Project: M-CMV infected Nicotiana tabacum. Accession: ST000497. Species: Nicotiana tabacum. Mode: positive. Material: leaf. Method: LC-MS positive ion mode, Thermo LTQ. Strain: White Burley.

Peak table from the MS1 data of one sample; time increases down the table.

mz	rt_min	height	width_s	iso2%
473.6	2.87	2.9e4	3	-
367.3	2.87	2.5e4	2	-
742.6	2.87	2.4e4	4	-
356.2	2.87	2.0e4	4	-
526.2	2.87	1.8e4	2	-
562.5	2.87	2.2e4	3	-
557.6	2.87	2.1e4	2	-
563.1	2.88	4.4e4	2	-
484.3	2.88	2.7e4	3	-
355.1	2.88	2.1e4	3	-
491.4	2.88	2.0e4	8	-
562.2	2.88	2.0e4	4	-
440.2	2.89	3.0e4	4	-
187.1	2.89	2.8e4	48	-
726.6	2.89	2.7e4	2	-
373.2	2.89	1.6e4	3	-
248.2	2.89	1.6e4	5	-
292.5	2.89	1.6e4	2	-
178.1	2.89	5.4e4	2	-
420.1	2.89	4.5e4	2	-
209.2	2.89	4.1e4	3	-
600.6	2.89	3.1e4	3	-
222.1	2.90	3.9e4	2	-
524.5	2.90	1.8e4	8	-
319.3	2.90	1.6e4	2	-
416.3	2.91	8.4e4	2	-
214.2	2.91	7.9e4	8	-
295.9	2.91	5.7e4	18	-
705.4	2.91	5.6e4	2	-
166.1	2.91	4.8e4	6	-
317.3	2.91	4.5e4	2	-
326.3	2.91	2.9e4	2	-
699.5	2.91	2.2e4	1	-
331.4	2.91	1.8e4	4	-
509.6	2.91	1.5e4	8	-
485.5	2.91	6.4e4	3	-
505.8	2.91	2.9e4	5	-
85.0	2.91	2.8e4	12	-
519.3	2.91	2.1e4	2	-
433.7	2.91	1.7e4	3	-
405.6	2.91	1.7e4	3	-
516.4	2.91	1.7e4	5	-
528.4	2.91	1.6e4	3	-
484.9	2.92	4.7e4	2	-
502.1	2.92	3.0e4	6	-
574.2	2.92	2.2e4	3	-
522.2	2.92	2.2e4	7	-
592.8	2.93	2.3e4	5	-
239.2	2.93	2.2e4	4	-
662.3	2.93	2.2e4	3	-
497.5	2.93	2.0e4	2	-
445.4	2.94	6.5e4	2	-
423.3	2.94	5.9e4	2	-
422.4	2.94	1.9e4	5	-
582.5	2.94	1.6e4	3	-
444.6	2.94	2.1e4	4	-
448.1	2.94	1.7e4	3	-
348.2	2.94	1.6e4	9	-
404.1	2.95	7.2e4	2	-
486.0	2.95	6.6e4	9	-
360.2	2.95	3.4e4	2	-
506.3	2.95	3.2e4	8	-
364.3	2.95	2.8e4	3	-
583.8	2.95	2.2e4	3	-
504.8	2.95	2.2e4	8	-
412.5	2.95	2.2e4	3	-
492.3	2.96	7.5e4	4	-
365.2	2.96	6.1e4	2	12
503.7	2.96	2.3e4	3	-
456.8	2.96	1.8e4	7	-
485.3	2.97	7.8e4	3	-
493.1	2.97	5.2e4	7	-
399.3	2.97	4.6e4	2	-
251.3	2.97	3.1e4	3	-
263.2	2.97	2.8e4	4	-
434.2	2.97	2.4e4	3	-
480.0	2.97	2.2e4	7	-
401.4	2.97	2.0e4	4	-
819.8	2.97	1.9e4	3	-
466.5	2.97	1.6e4	3	-
124.0	2.97	6.1e4	25	-
508.3	2.97	4.8e4	6	-
313.8	2.97	2.2e4	8	-
559.2	2.97	1.7e4	3	-
262.3	2.98	6.1e4	3	-
501.4	2.98	4.6e4	8	-
576.1	2.98	3.8e4	9	-
431.5	2.98	2.6e4	2	-
471.9	2.98	2.3e4	5	-
425.8	2.98	2.1e4	3	-
575.2	2.98	1.9e4	4	-
359.4	2.98	1.9e4	5	-
275.5	2.99	6.4e4	3	-
568.2	2.99	5.2e4	4	-
375.2	2.99	4.9e4	2	-
238.2	2.99	4.9e4	2	-
523.2	2.99	4.2e4	2	-
482.4	2.99	3.5e4	2	-
541.1	2.99	3.0e4	2	-
458.4	2.99	2.7e4	2	-
